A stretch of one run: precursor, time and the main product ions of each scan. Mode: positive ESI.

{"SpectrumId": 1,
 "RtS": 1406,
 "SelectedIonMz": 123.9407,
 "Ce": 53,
 "mz": [61.9850, 92.0014],
 "intensity": [55, 100]}

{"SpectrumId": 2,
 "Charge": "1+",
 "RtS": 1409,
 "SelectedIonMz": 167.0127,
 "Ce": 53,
 "mz": [51.3203, 56.2607, 74.0996],
 "intensity": [89, 93, 100]}

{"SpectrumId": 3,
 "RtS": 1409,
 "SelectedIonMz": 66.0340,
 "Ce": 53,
 "mz": [64.6761, 66.0340],
 "intensity": [4, 100]}

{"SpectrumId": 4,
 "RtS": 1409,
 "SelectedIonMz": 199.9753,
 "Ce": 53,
 "mz": [71.9728, 74.0962, 85.9670, 92.0005, 166.9095],
 "intensity": [72, 74, 90, 100, 82]}

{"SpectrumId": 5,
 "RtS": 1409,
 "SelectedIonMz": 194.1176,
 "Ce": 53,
 "mz": [52.9414, 53.0388, 58.0655, 62.9743, 95.0492, 107.0493, 135.0444, 149.0594, 194.1175],
 "intensity": [13, 15, 22, 14, 20, 84, 71, 34, 100]}

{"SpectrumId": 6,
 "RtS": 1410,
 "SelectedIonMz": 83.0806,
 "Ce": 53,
 "mz": [51.3031, 54.5800, 66.7608, 68.9582],
 "intensity": [70, 79, 100, 91]}

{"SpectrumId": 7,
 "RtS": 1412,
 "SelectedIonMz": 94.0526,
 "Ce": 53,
 "mz": [52.0187, 52.6354, 53.8757, 68.2446, 92.0023],
 "intensity": [100, 54, 63, 61, 74]}

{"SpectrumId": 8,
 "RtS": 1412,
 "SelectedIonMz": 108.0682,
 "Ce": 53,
 "mz": [59.3814],
 "intensity": [100]}

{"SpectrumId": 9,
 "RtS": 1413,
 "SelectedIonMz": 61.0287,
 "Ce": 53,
 "mz": [51.3468, 56.2382, 59.1476, 61.0287],
 "intensity": [38, 38, 34, 100]}

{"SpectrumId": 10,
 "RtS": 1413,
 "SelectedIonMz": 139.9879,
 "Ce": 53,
 "mz": [71.0604, 98.0145, 99.0553],
 "intensity": [73, 92, 100]}

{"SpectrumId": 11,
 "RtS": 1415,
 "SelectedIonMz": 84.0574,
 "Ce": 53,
 "mz": [55.4354, 61.8295, 69.8520, 84.0560],
 "intensity": [40, 42, 42, 100]}

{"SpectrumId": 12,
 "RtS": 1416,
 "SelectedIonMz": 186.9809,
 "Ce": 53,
 "mz": [56.0097, 62.9294, 72.0920, 82.9597, 92.0020],
 "intensity": [58, 88, 55, 52, 100]}

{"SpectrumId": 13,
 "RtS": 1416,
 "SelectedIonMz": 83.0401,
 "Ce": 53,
 "mz": [53.6994, 56.0499, 56.1745, 65.9007, 66.4429],
 "intensity": [89, 98, 97, 100, 100]}

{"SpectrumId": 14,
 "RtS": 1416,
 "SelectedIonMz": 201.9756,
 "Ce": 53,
 "mz": [85.8725, 157.0876, 163.1614, 174.0923],
 "intensity": [76, 82, 82, 100]}

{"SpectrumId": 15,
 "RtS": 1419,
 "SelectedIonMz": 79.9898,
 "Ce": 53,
 "mz": [50.9370, 51.1957, 51.2009, 51.8853, 55.5673, 57.1801, 58.0784, 61.5347, 64.8656, 68.1287, 68.3839],
 "intensity": [85, 94, 87, 78, 100, 100, 80, 81, 84, 91, 100]}

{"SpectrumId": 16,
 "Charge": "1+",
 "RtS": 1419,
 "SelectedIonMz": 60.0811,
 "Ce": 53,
 "mz": [60.0448, 60.0811],
 "intensity": [7, 100]}

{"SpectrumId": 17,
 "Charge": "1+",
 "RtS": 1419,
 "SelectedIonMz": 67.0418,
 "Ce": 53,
 "mz": [51.6119, 54.3689, 56.9917],
 "intensity": [97, 100, 96]}

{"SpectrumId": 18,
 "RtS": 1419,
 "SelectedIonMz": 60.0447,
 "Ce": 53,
 "mz": [60.0448, 60.0560, 60.0811],
 "intensity": [7, 1, 100]}

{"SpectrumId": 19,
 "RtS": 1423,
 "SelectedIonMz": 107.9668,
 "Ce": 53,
 "mz": [50.8725, 67.0419, 69.4707],
 "intensity": [73, 100, 94]}

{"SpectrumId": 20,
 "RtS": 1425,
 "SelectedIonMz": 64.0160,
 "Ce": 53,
 "mz": [55.6216, 61.6911, 61.8869, 64.0184],
 "intensity": [34, 39, 34, 100]}

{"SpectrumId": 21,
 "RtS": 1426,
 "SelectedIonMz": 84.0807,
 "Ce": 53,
 "mz": [69.9694, 84.0809],
 "intensity": [25, 100]}

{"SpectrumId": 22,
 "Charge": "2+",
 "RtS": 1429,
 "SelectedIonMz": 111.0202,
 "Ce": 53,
 "mz": [55.5916, 57.9421, 83.0604, 130.3073, 143.9672, 144.3649],
 "intensity": [40, 34, 100, 43, 44, 46]}

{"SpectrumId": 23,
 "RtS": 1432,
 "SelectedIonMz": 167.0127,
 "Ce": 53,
 "mz": [50.1939, 51.3051, 57.9353, 78.2044, 100.3257, 106.3464, 123.9355, 140.6426, 144.3979, 148.9840],
 "intensity": [56, 53, 100, 76, 67, 58, 70, 66, 62, 71]}

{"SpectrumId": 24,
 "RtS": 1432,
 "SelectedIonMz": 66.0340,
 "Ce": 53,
 "mz": [66.0340],
 "intensity": [100]}

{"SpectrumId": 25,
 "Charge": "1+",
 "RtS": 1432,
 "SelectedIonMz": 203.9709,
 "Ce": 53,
 "mz": [60.9378, 78.0424, 94.9034, 101.0361],
 "intensity": [78, 83, 81, 100]}

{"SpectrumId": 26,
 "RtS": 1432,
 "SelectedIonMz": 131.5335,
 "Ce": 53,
 "mz": [56.0498, 57.0701, 115.9644],
 "intensity": [100, 72, 94]}

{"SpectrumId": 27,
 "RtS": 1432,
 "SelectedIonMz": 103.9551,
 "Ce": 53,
 "mz": [58.0654, 60.0811, 62.0603, 86.0601, 86.0966],
 "intensity": [69, 100, 82, 34, 41]}

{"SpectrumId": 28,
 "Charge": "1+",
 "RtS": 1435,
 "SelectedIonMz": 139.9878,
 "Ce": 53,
 "mz": [57.9352, 71.0606, 92.0034, 99.0554, 113.9617, 116.9723],
 "intensity": [72, 65, 95, 100, 67, 93]}

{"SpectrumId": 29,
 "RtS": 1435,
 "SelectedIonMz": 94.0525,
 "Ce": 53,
 "mz": [51.5122, 52.0185, 65.0787, 69.5292, 77.3333, 88.3094],
 "intensity": [83, 81, 92, 83, 94, 100]}

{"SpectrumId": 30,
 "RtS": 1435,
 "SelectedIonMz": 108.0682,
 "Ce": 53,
 "mz": [53.1437, 59.4947, 63.3275, 67.0909, 69.6062, 94.6907],
 "intensity": [92, 77, 81, 100, 85, 84]}

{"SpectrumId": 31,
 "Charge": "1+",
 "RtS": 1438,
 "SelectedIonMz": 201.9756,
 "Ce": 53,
 "mz": [62.4275, 65.0858, 70.1049, 75.6529, 92.0029, 161.8879],
 "intensity": [59, 61, 64, 65, 100, 68]}

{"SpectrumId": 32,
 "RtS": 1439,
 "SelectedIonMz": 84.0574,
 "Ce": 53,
 "mz": [62.2874, 63.3145, 84.0558],
 "intensity": [49, 53, 100]}

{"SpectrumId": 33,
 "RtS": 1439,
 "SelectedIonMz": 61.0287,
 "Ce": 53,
 "mz": [50.7560, 55.4502, 61.0286],
 "intensity": [25, 33, 100]}

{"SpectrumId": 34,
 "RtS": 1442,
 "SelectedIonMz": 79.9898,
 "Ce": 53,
 "mz": [53.8908, 70.8665, 76.9052],
 "intensity": [91, 90, 100]}

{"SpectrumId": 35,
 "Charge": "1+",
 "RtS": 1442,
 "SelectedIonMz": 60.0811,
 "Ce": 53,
 "mz": [60.0447, 60.0811],
 "intensity": [7, 100]}

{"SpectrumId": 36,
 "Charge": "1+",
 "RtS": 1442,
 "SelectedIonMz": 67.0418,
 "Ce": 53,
 "mz": [51.6423, 53.2120, 61.0912, 63.0119],
 "intensity": [91, 80, 100, 93]}

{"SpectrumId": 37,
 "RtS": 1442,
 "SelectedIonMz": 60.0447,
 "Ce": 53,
 "mz": [60.0447, 60.0811],
 "intensity": [7, 100]}

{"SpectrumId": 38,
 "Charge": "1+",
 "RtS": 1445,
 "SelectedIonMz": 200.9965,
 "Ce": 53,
 "mz": [59.9305, 74.7388, 83.0020, 101.4149, 111.5760, 118.9674, 158.6647],
 "intensity": [100, 33, 39, 34, 33, 68, 41]}

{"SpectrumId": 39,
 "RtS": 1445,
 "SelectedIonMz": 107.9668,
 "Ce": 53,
 "mz": [65.3457, 69.9530],
 "intensity": [100, 84]}

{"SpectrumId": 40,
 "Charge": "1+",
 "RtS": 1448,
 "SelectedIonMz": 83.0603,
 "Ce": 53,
 "mz": [65.8627, 83.0604],
 "intensity": [17, 100]}

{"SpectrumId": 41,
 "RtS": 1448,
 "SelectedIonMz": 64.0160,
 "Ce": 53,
 "mz": [64.0187, 64.1675],
 "intensity": [100, 80]}

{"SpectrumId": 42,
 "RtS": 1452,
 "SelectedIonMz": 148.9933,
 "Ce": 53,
 "mz": [51.3841, 62.0696, 111.7170],
 "intensity": [81, 84, 100]}

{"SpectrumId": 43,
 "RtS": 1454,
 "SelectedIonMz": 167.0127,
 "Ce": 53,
 "mz": [53.9001, 57.9351, 59.3882, 71.8291, 102.5994, 102.7224, 129.8006, 136.4537],
 "intensity": [77, 100, 72, 80, 86, 88, 80, 87]}

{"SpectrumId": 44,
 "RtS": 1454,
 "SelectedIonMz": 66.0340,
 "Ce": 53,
 "mz": [56.1950, 59.0429, 60.7797, 66.0341],
 "intensity": [3, 3, 4, 100]}

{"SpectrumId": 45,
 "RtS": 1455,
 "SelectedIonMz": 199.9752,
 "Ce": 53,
 "mz": [51.2292, 51.4965, 53.6775, 57.9346, 87.4599],
 "intensity": [100, 77, 70, 77, 99]}

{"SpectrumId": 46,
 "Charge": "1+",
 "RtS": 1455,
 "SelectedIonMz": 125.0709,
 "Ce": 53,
 "mz": [56.0497, 69.0450, 83.0606, 84.0448, 125.0713],
 "intensity": [22, 24, 35, 40, 100]}

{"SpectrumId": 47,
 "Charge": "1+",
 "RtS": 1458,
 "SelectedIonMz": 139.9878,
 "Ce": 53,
 "mz": [71.0603, 87.0861, 92.0031, 95.9290],
 "intensity": [47, 55, 100, 46]}

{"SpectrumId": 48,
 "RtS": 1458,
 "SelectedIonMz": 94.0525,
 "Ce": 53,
 "mz": [52.0185, 86.7070],
 "intensity": [91, 100]}

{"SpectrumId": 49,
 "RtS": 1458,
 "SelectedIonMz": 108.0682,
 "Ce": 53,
 "mz": [54.1923, 56.3423, 59.7293, 60.8098, 83.1588],
 "intensity": [86, 81, 83, 91, 100]}

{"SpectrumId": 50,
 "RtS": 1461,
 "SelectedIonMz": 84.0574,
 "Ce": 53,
 "mz": [56.0501, 84.0559],
 "intensity": [89, 100]}

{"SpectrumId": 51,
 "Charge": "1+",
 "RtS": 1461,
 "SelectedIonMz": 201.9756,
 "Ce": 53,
 "mz": [51.5932, 56.4485, 92.0027, 145.0597, 152.7337],
 "intensity": [56, 64, 100, 79, 85]}

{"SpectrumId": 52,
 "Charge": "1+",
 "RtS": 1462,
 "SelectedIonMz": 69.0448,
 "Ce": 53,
 "mz": [59.1562, 63.5783, 63.6172, 69.0449],
 "intensity": [2, 2, 2, 100]}

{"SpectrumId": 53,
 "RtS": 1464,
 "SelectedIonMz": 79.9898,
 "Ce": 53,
 "mz": [53.0221, 57.9769, 63.0003, 66.1367, 71.6232],
 "intensity": [100, 65, 58, 74, 63]}

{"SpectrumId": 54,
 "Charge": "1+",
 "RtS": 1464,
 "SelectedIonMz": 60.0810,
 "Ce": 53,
 "mz": [60.0447, 60.0560, 60.0811],
 "intensity": [7, 1, 100]}

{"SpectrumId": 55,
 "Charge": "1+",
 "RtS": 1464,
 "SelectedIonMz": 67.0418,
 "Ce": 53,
 "mz": [62.5334],
 "intensity": [100]}

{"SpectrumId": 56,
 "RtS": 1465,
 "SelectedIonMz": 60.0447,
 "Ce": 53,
 "mz": [60.0447, 60.0560, 60.0811],
 "intensity": [6, 1, 100]}

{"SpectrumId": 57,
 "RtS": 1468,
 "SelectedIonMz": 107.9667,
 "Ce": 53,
 "mz": [54.8630, 64.5216, 72.6692, 80.3309, 104.8651, 105.6785],
 "intensity": [78, 76, 83, 100, 91, 87]}

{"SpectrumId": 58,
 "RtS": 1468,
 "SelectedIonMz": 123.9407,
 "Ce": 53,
 "mz": [80.0491, 83.0605],
 "intensity": [84, 100]}

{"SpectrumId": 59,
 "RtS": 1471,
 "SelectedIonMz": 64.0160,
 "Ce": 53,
 "mz": [62.5802, 63.1002, 64.0184],
 "intensity": [41, 35, 100]}

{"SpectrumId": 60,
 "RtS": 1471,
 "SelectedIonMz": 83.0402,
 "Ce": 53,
 "mz": [51.1959, 55.8688, 56.0499, 65.6042, 77.0192],
 "intensity": [78, 75, 100, 73, 83]}

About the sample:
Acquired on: Thermo Q Exactive Orbitrap
Run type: blank
Project: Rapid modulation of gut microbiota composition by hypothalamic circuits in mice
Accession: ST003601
